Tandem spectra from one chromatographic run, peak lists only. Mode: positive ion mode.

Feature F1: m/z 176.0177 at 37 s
mz,intensity
79.004,29
84.967,100
97.001,27
97.016,20
107.002,49
125.009,23
130.107,20
134.947,21
156.966,88
158.975,29

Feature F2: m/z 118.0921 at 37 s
mz,intensity
84.968,13
91.062,8
93.077,14
94.995,40
95.056,9
97.000,14
103.060,34
104.002,100
113.007,27
118.093,30

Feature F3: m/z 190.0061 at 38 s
mz,intensity
84.967,100
102.978,11
123.965,6
140.976,10
156.963,9
158.982,18
170.986,8
174.984,14
176.986,18
186.938,7

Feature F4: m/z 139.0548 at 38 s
mz,intensity
79.016,6
87.015,8
93.050,100
94.049,7
95.067,28
97.012,7
104.000,10
121.044,87
136.002,7
139.055,60

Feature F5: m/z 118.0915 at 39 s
mz,intensity
76.987,10
77.043,7
78.991,15
85.994,7
94.997,29
97.001,27
103.062,26
104.002,100
105.048,7
118.092,49

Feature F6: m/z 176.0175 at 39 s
mz,intensity
79.007,57
84.966,100
102.975,28
116.940,31
138.965,31
152.956,54
154.958,39
156.967,72
170.971,30
172.960,28

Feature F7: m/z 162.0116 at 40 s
mz,intensity
84.050,16
84.966,52
105.004,9
115.975,15
124.959,8
124.986,20
133.987,58
134.949,13
142.990,100
143.108,8

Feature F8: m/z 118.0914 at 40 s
mz,intensity
84.966,7
85.992,18
94.997,17
97.000,5
103.060,17
104.002,100
105.049,5
115.006,5
115.986,5
118.090,19

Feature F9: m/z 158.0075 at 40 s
mz,intensity
96.999,6
97.014,10
104.000,12
124.979,14
125.010,6
133.985,63
134.945,8
142.990,100
143.991,10
152.956,10

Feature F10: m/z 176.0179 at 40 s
mz,intensity
79.004,60
84.967,100
88.958,66
97.009,39
125.013,55
125.968,39
134.946,32
152.959,36
156.966,75
170.966,29

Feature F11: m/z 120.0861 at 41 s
mz,intensity
78.993,21
84.965,15
91.061,14
93.077,26
94.996,16
97.002,74
98.002,16
103.062,91
105.999,17
120.086,100

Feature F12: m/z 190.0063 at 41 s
mz,intensity
84.967,100
102.975,10
121.971,10
122.964,8
140.969,8
156.972,12
158.984,9
170.965,10
174.976,17
176.989,8

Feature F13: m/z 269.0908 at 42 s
mz,intensity
84.970,6
110.042,11
119.042,4
136.067,18
137.050,100
138.049,4
152.960,5
172.957,3
231.941,4
234.955,11

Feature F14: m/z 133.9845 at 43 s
mz,intensity
91.056,14
96.999,7
97.016,18
106.972,8
108.000,7
115.974,9
116.937,13
116.984,7
124.980,21
133.984,100

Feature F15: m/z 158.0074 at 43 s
mz,intensity
79.004,11
84.966,10
104.002,20
106.998,10
115.975,16
125.008,10
133.984,44
134.947,12
142.990,100
143.988,10

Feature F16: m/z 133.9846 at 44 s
mz,intensity
87.106,8
95.000,9
97.998,14
104.001,22
106.970,21
115.975,17
122.041,8
123.020,12
124.978,34
133.985,100

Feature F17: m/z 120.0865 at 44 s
mz,intensity
78.993,21
84.967,17
90.990,9
91.060,19
93.079,28
97.001,47
103.061,48
103.998,10
105.000,7
120.086,100

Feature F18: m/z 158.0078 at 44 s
mz,intensity
96.998,5
97.014,15
104.001,9
106.997,4
115.975,11
124.978,12
125.005,5
133.985,55
142.989,100
143.988,8

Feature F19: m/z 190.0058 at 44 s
mz,intensity
84.968,100
102.976,10
125.992,8
127.020,8
144.915,8
158.011,9
158.983,15
170.971,14
174.977,38
175.977,18

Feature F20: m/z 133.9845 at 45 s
mz,intensity
74.940,11
94.995,7
95.993,7
104.002,22
104.919,7
108.052,8
115.975,23
116.937,7
124.984,7
133.985,100

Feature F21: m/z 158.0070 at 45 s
mz,intensity
79.004,8
97.015,13
97.965,3
104.002,13
106.970,5
106.998,5
124.980,12
133.984,38
142.990,100
143.995,4

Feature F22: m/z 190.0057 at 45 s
mz,intensity
84.966,100
97.011,7
102.976,11
117.075,7
121.969,8
140.968,6
158.982,16
160.992,12
170.969,9
176.985,8

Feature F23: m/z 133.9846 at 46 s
mz,intensity
87.103,21
89.045,9
97.968,14
104.002,47
105.073,8
106.002,10
115.976,20
124.979,32
125.979,8
133.985,100

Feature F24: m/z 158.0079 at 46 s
mz,intensity
97.004,8
104.001,19
115.974,8
124.980,15
125.009,5
133.985,78
134.946,5
142.990,100
143.989,6
152.955,6

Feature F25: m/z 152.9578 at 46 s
mz,intensity
88.948,20
88.998,24
97.011,34
104.000,31
107.000,23
110.039,17
116.934,24
120.004,21
134.947,100
152.956,78

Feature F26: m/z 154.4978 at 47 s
mz,intensity
97.000,12
99.007,10
104.005,11
105.004,10
115.977,10
124.979,11
133.985,44
134.948,9
137.037,13
142.989,100

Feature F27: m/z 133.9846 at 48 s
mz,intensity
79.004,10
95.001,10
97.010,12
104.002,21
105.009,7
106.971,16
115.974,10
124.979,32
125.981,6
133.984,100

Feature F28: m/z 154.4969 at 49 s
mz,intensity
84.089,6
97.007,7
104.003,25
106.998,6
122.000,7
133.987,35
134.945,10
136.008,9
137.042,9
142.990,100

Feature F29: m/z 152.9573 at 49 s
mz,intensity
79.006,20
97.015,22
104.001,12
111.009,9
112.110,9
116.940,41
125.007,15
132.048,10
134.948,100
152.958,57

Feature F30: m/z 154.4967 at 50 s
mz,intensity
81.050,10
94.998,11
97.003,11
104.002,18
106.966,14
115.975,11
117.022,8
133.983,41
137.040,14
142.990,100

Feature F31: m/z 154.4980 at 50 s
mz,intensity
97.008,8
104.002,17
106.971,13
114.065,9
115.972,11
124.976,10
133.986,52
134.948,9
142.991,100
144.093,8

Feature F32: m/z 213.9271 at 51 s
mz,intensity
84.967,100
102.977,18
120.984,12
133.982,17
135.983,10
142.988,19
143.989,13
158.996,11
174.986,19
184.976,10

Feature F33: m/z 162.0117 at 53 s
mz,intensity
84.966,34
102.977,12
104.001,10
115.972,9
116.975,15
117.957,9
133.985,40
134.939,10
142.991,100
152.958,18

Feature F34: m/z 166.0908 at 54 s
mz,intensity
79.061,8
84.966,31
91.060,5
93.076,8
102.976,6
103.060,45
105.052,5
107.055,6
120.086,100
121.090,5

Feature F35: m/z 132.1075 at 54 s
mz,intensity
84.966,100
86.104,20
102.977,28
104.002,22
105.001,5
105.074,5
106.968,5
113.008,5
115.977,12
124.967,5

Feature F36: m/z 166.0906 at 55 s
mz,intensity
79.062,6
84.966,35
93.076,11
102.977,6
103.061,40
104.063,3
105.051,3
107.056,3
120.087,100
121.088,4

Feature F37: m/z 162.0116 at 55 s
mz,intensity
84.967,29
98.993,13
102.975,15
104.002,15
116.977,13
123.095,12
124.980,23
133.987,40
134.947,19
142.990,100

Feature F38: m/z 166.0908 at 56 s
mz,intensity
79.062,6
84.966,29
93.077,4
102.976,5
103.060,42
105.050,4
107.056,4
120.086,100
121.089,11
143.990,3

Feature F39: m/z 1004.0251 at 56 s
mz,intensity
84.087,100
84.918,12
84.962,13
86.104,18
610.950,12
643.703,11
809.925,11
921.998,17
943.993,70
945.002,12

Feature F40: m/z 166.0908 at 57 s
mz,intensity
79.061,6
84.967,31
91.062,5
93.076,4
102.975,5
103.061,35
105.050,6
107.056,3
120.086,100
121.089,5

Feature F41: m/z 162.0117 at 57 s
mz,intensity
84.967,65
97.994,10
104.002,44
120.984,13
133.986,41
134.946,19
142.989,100
143.989,10
144.017,11
146.092,15

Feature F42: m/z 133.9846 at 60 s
mz,intensity
78.992,11
79.003,10
88.962,9
104.003,13
105.003,10
106.972,14
115.975,10
116.940,13
124.981,40
133.986,100

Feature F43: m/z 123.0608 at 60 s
mz,intensity
80.067,20
84.967,18
88.957,20
96.050,58
97.015,17
104.001,22
104.016,18
106.959,22
108.075,22
123.058,100

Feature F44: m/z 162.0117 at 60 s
mz,intensity
75.962,7
79.005,19
84.968,18
98.006,8
115.973,12
117.942,9
133.102,7
133.985,45
142.989,100
152.958,9

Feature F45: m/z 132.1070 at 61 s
mz,intensity
81.001,9
84.967,100
86.107,22
86.981,9
94.997,8
104.004,10
105.998,13
115.970,13
120.987,11
124.980,28

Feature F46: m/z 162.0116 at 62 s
mz,intensity
84.966,39
94.998,13
97.000,20
104.001,17
124.980,16
133.985,45
134.947,17
142.989,100
144.003,12
145.958,13

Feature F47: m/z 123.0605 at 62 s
mz,intensity
79.001,20
80.056,100
93.027,15
94.999,12
95.059,9
96.050,21
97.014,23
104.002,9
114.001,9
123.059,71

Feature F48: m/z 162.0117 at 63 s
mz,intensity
84.964,27
92.969,10
104.003,31
110.987,16
115.017,16
122.027,10
124.928,14
133.984,69
142.073,13
142.990,100

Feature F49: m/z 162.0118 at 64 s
mz,intensity
78.993,11
84.965,37
104.003,43
124.983,40
125.072,9
133.013,10
133.985,52
134.024,10
134.948,12
142.991,100

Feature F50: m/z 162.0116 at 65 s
mz,intensity
84.965,27
97.000,23
102.976,20
104.002,35
113.006,19
115.975,18
124.978,34
133.985,86
134.944,16
142.989,100

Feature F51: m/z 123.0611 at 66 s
mz,intensity
80.057,100
85.973,17
88.960,16
96.042,13
96.055,15
97.966,28
99.006,17
104.004,46
105.014,15
123.061,44

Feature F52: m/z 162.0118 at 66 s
mz,intensity
78.997,12
84.964,11
94.998,8
97.002,14
104.002,32
108.959,9
124.979,20
133.985,41
142.989,100
154.960,14

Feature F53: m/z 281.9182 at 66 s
mz,intensity
121.091,7
152.005,9
188.988,7
230.963,9
238.916,7
239.942,18
245.174,8
245.900,18
263.906,100
265.908,8

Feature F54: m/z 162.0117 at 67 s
mz,intensity
84.966,46
96.004,9
97.001,19
104.004,45
115.982,9
124.980,15
132.071,8
133.984,43
137.866,9
142.990,100

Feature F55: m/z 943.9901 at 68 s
mz,intensity
485.905,5
650.717,8
657.705,7
704.949,7
755.586,7
809.947,6
824.112,10
852.910,11
856.666,5
943.990,100

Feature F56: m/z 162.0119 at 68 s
mz,intensity
84.967,17
97.001,26
104.002,17
115.973,17
133.984,76
134.068,14
134.947,12
142.990,100
151.987,11
152.959,11

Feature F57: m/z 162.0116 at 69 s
mz,intensity
84.967,35
94.998,14
104.002,35
114.984,12
124.978,31
133.983,91
136.953,12
142.989,100
146.971,15
152.957,18

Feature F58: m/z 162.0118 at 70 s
mz,intensity
84.967,27
85.991,7
103.954,7
113.003,11
133.065,8
133.985,80
134.946,11
137.970,9
142.990,100
152.964,10

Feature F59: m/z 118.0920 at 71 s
mz,intensity
76.989,4
85.994,13
86.996,5
90.955,5
94.999,18
97.001,9
102.976,5
104.001,100
113.006,15
118.092,16

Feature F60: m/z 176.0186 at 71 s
mz,intensity
79.005,19
84.966,100
97.014,24
102.981,19
106.996,20
138.959,26
152.957,45
156.965,41
158.973,24
168.967,28

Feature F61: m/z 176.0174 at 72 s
mz,intensity
78.998,24
84.967,100
97.014,53
102.976,43
106.996,36
134.948,43
138.969,51
156.971,69
158.972,53
170.970,46

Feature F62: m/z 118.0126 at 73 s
mz,intensity
78.992,6
85.995,13
91.058,6
94.997,19
97.002,23
99.027,6
103.920,7
104.002,100
113.004,14
115.012,12

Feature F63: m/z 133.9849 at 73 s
mz,intensity
88.999,6
97.001,14
104.001,23
105.010,10
106.968,12
106.998,6
115.975,15
116.937,9
124.981,41
133.985,100

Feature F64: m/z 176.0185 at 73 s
mz,intensity
84.953,22
84.967,100
104.002,31
116.982,18
138.959,16
140.962,18
152.959,14
156.969,61
158.974,19
172.973,17

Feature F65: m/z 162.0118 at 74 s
mz,intensity
78.991,12
84.967,18
97.004,17
115.977,12
116.974,13
123.011,13
124.978,22
133.986,81
142.990,100
152.960,13

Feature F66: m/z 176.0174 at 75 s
mz,intensity
79.005,35
84.965,60
97.001,39
97.012,41
116.931,35
116.994,29
138.959,44
152.954,32
156.966,100
158.978,32

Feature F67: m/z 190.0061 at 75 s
mz,intensity
84.967,100
88.961,11
97.003,14
102.982,11
116.003,10
118.973,8
126.011,8
134.947,14
140.970,12
158.984,14

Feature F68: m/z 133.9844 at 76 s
mz,intensity
84.964,6
97.014,21
97.963,11
104.000,23
105.009,6
106.972,5
107.967,7
116.937,11
124.981,22
133.985,100

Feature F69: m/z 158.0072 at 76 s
mz,intensity
79.005,9
97.000,6
97.015,10
104.002,22
115.975,7
124.979,25
133.984,66
134.948,6
142.989,100
143.989,10

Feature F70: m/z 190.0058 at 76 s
mz,intensity
75.961,7
84.967,100
85.967,7
102.975,15
107.068,8
120.088,8
121.975,14
128.936,7
134.947,7
175.957,8

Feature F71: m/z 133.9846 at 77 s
mz,intensity
88.999,9
95.000,10
97.014,11
104.002,16
106.970,9
115.011,9
115.979,19
119.960,8
124.979,32
133.986,100

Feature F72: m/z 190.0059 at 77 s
mz,intensity
84.966,100
95.021,19
96.999,21
102.976,58
120.972,21
121.990,14
136.959,20
152.959,37
158.982,19
166.942,14

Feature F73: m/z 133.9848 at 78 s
mz,intensity
79.006,5
97.000,9
97.016,9
103.998,10
107.968,6
113.008,8
116.939,11
123.025,5
124.980,31
133.986,100

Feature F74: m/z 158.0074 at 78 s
mz,intensity
97.006,9
104.003,9
107.001,6
124.981,19
125.009,8
133.986,56
134.986,6
142.990,100
143.989,9
144.987,6

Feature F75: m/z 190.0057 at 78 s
mz,intensity
84.967,100
88.961,11
97.017,8
102.974,7
136.953,6
144.952,6
152.953,7
156.966,10
176.974,7
176.996,7

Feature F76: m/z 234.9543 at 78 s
mz,intensity
168.928,21
174.989,9
186.938,8
187.929,11
198.932,18
203.936,9
204.951,14
214.930,8
216.943,10
234.954,100

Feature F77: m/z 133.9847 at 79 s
mz,intensity
79.002,9
88.959,7
104.003,16
105.044,9
106.970,11
114.003,8
115.974,28
116.937,7
124.980,39
133.986,100

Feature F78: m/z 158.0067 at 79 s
mz,intensity
79.004,8
94.994,4
97.013,10
104.004,9
106.969,7
115.975,14
124.978,14
133.985,39
142.990,100
143.994,5

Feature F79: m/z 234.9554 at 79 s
mz,intensity
120.962,8
168.928,14
168.977,11
186.940,9
198.917,9
203.942,12
214.932,11
216.011,10
216.939,17
234.955,100

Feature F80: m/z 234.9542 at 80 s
mz,intensity
152.935,11
169.939,11
186.940,22
201.914,7
203.943,7
204.948,11
214.944,7
216.942,18
223.141,6
234.954,100

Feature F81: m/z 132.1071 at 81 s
mz,intensity
74.985,7
84.966,100
85.089,7
86.101,18
88.060,7
92.955,11
94.995,19
97.003,17
102.975,15
104.002,14

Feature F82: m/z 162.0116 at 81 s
mz,intensity
78.994,16
84.966,13
90.957,18
94.996,12
97.002,18
104.004,15
115.975,18
133.982,67
134.947,10
142.989,100

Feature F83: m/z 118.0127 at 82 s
mz,intensity
76.989,14
81.983,9
84.966,8
85.994,17
94.965,8
94.999,43
97.002,33
103.059,7
104.003,100
105.001,14

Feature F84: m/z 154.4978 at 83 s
mz,intensity
79.006,8
81.080,8
90.955,8
115.974,15
117.010,9
133.983,48
142.123,9
142.990,100
151.982,9
152.960,9

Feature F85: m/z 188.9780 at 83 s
mz,intensity
84.967,100
97.976,9
102.978,12
104.000,6
115.061,7
118.071,7
128.058,12
142.065,7
174.974,9
186.944,7

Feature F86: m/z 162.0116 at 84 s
mz,intensity
78.993,12
84.967,6
97.005,10
104.001,20
118.954,6
120.984,10
124.980,35
133.987,39
142.968,11
142.990,100

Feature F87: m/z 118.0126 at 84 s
mz,intensity
78.990,18
81.987,9
85.993,10
91.062,10
94.999,58
97.002,27
98.994,8
104.002,100
113.009,8
114.994,8

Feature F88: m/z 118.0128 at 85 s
mz,intensity
74.960,7
76.992,16
78.990,18
83.022,7
88.032,9
94.998,34
95.983,8
97.001,45
104.002,100
105.000,9

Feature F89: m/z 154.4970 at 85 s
mz,intensity
78.991,10
104.003,29
115.976,23
117.940,9
124.979,21
128.991,26
133.984,72
137.034,10
142.990,100
152.958,20

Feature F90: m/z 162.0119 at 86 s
mz,intensity
78.993,15
84.967,31
85.993,11
103.031,10
104.002,27
115.976,13
126.981,7
133.986,46
134.948,9
142.990,100

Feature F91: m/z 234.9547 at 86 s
mz,intensity
102.974,10
117.040,7
168.929,11
169.934,6
185.939,10
198.932,21
204.945,6
205.933,6
216.952,10
234.955,100

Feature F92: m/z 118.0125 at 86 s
mz,intensity
77.990,7
78.991,7
88.032,6
94.986,15
97.002,38
103.057,5
104.002,100
113.007,8
114.010,7
115.012,9

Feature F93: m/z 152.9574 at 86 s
mz,intensity
79.005,27
88.956,10
97.016,30
106.996,17
107.954,15
113.007,11
116.936,23
125.009,12
134.949,53
152.957,100

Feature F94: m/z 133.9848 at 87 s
mz,intensity
79.065,8
91.058,7
94.999,10
97.010,14
104.002,13
106.969,13
115.972,16
116.937,17
124.981,20
133.984,100

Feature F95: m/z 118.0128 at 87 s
mz,intensity
76.987,5
78.995,5
84.953,5
85.992,5
94.998,24
97.001,13
103.972,7
104.002,100
113.005,7
118.012,5

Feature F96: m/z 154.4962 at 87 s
mz,intensity
78.993,25
94.997,30
97.003,14
97.017,17
104.002,40
105.008,19
116.937,23
123.019,17
133.983,95
142.992,100

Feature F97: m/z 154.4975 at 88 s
mz,intensity
96.999,16
99.008,9
104.003,12
107.955,6
124.979,11
126.988,8
133.986,39
134.947,8
142.990,100
152.959,10

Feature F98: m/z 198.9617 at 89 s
mz,intensity
84.968,25
116.938,9
134.949,9
156.976,37
158.977,10
168.978,12
170.970,23
174.978,100
176.981,34
188.978,23

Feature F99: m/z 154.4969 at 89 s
mz,intensity
78.994,8
89.001,6
97.017,9
104.002,26
115.025,7
115.974,11
124.985,14
133.985,80
142.989,100
152.955,11

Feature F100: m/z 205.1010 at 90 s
mz,intensity
84.966,39
91.060,32
102.978,36
118.070,67
132.087,54
138.996,32
143.075,59
146.066,100
174.985,26
188.074,54

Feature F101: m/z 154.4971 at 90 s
mz,intensity
85.994,6
94.995,17
96.051,7
104.001,31
115.975,9
133.987,38
134.109,8
137.041,7
142.991,100
152.956,17

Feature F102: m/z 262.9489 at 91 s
mz,intensity
100.994,20
179.958,14
183.962,14
216.948,21
232.969,15
234.957,100
244.937,22
252.962,24
253.963,22
262.946,14

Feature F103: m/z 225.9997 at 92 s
mz,intensity
84.963,22
110.078,14
152.955,16
154.945,13
156.977,13
163.034,12
163.944,12
174.990,100
184.972,38
213.983,13

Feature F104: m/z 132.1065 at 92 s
mz,intensity
76.991,6
84.967,100
86.103,17
95.023,5
99.009,5
102.976,24
104.004,6
105.999,6
106.971,5
115.977,5

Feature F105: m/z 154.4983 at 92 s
mz,intensity
78.993,9
94.994,7
97.962,10
104.004,33
113.008,10
133.985,41
134.949,9
142.989,100
143.995,8
152.961,10

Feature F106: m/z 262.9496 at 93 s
mz,intensity
84.967,28
149.009,17
188.968,19
207.063,21
216.942,31
234.953,100
244.897,20
244.938,56
245.895,25
252.959,43

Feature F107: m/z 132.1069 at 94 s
mz,intensity
84.966,100
87.105,3
90.955,6
94.997,4
99.007,4
102.978,10
104.002,11
105.003,4
113.970,5
124.981,3

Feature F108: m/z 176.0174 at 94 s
mz,intensity
84.966,100
88.960,48
97.014,59
114.109,23
131.008,30
134.950,32
138.958,25
156.967,99
170.967,37
172.970,28

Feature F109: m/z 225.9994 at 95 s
mz,intensity
84.966,36
128.990,18
134.949,12
156.978,26
158.993,10
166.966,17
174.987,100
180.952,11
184.975,29
188.982,10

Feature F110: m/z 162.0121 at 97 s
mz,intensity
84.965,25
97.003,12
104.003,22
106.970,10
115.972,11
124.982,10
133.983,40
134.947,9
142.990,100
152.955,9

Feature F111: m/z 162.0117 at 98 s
mz,intensity
78.991,12
84.966,31
97.002,19
97.965,6
104.001,20
115.976,8
120.015,7
124.977,5
133.986,27
142.989,100

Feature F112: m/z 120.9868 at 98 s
mz,intensity
78.990,43
80.990,13
84.967,50
88.032,13
96.017,17
97.001,100
99.012,19
100.898,8
104.003,32
106.000,10

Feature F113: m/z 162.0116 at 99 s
mz,intensity
84.965,9
90.954,7
106.974,6
111.035,5
113.008,16
124.979,25
128.944,6
133.986,73
142.990,100
154.920,7

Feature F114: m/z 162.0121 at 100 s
mz,intensity
84.967,23
97.004,11
102.978,8
104.001,16
106.970,10
115.015,9
118.947,7
133.985,72
142.990,100
149.014,7

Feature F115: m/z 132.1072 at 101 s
mz,intensity
84.930,7
84.967,100
86.102,16
94.996,6
97.969,8
102.974,19
104.001,23
108.959,6
113.004,6
120.986,19

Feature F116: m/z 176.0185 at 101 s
mz,intensity
84.966,100
92.958,15
97.012,31
102.974,29
116.938,18
138.953,25
140.964,13
156.964,74
158.972,31
170.970,43

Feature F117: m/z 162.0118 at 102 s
mz,intensity
78.992,10
84.966,33
94.998,13
97.001,8
98.992,8
133.984,48
134.151,8
134.948,19
142.989,100
152.955,10

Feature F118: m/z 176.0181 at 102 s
mz,intensity
84.967,100
97.013,16
106.998,22
125.008,25
138.952,17
138.970,26
152.960,37
156.967,58
158.973,22
170.968,24

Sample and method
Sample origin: Mus musculus
Mass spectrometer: impact
Preparation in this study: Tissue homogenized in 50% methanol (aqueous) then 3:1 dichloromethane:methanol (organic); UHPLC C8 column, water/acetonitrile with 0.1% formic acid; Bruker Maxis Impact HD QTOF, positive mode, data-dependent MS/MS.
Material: ear tissue, lesion-adjacent edge or matched edge
Extract: organic (dichloromethane:methanol 3:1)
Treatment: Leishmania major infection
Time: 8 weeks post-infection
Title: Leishmania major ear infection Apr 2017
Accession: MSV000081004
